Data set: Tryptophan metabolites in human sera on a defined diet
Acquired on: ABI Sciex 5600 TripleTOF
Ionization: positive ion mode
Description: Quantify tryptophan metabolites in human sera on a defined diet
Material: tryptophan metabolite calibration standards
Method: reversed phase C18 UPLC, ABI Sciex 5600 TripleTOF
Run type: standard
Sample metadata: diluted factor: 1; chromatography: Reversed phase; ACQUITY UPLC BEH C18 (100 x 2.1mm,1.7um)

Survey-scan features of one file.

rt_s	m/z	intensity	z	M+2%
899	283.258	7.3e2	-	-
899	195.123	5.1e2	-	-
899	228.223	4.4e2	-	-
899	239.118	3.2e2	-	-
899	311.217	2.8e2	-	-
899	429.296	2.6e2	-	-
899	385.358	2.5e2	-	-
918	321.280	4.9e2	-	-
918	281.281	4.5e2	-	-
918	349.226	3.7e2	-	-
918	310.349	2.9e2	-	-
920	283.298	3.7e2	1	-
920	265.286	2.6e2	-	-
925	315.214	1.8e3	1	-
925	117.081	4.6e2	-	-
927	425.270	3.4e2	-	-
929	309.242	3.5e3	1	-
929	199.192	7.5e2	-	-
929	111.127	7.2e2	-	-
932	391.335	2.8e3	1	-
932	122.108	2.7e3	-	-
932	124.099	1.2e3	-	-
932	108.091	9.5e2	-	-
932	98.970	9.1e2	-	-
932	149.039	9.0e2	-	-
932	217.130	8.6e2	1	-
932	124.976	8.5e2	-	-
932	250.208	8.0e2	-	-
932	195.124	7.4e2	-	-
932	186.079	7.3e2	-	-
932	305.194	6.7e2	-	-
932	173.097	6.3e2	-	-
932	441.354	5.5e2	-	-
932	126.973	5.4e2	-	-
932	114.102	5.3e2	-	-
932	150.143	4.6e2	1	-
932	228.222	4.4e2	-	-
932	136.125	4.3e2	-	-
932	393.347	4.3e2	-	-
932	239.117	4.2e2	-	-
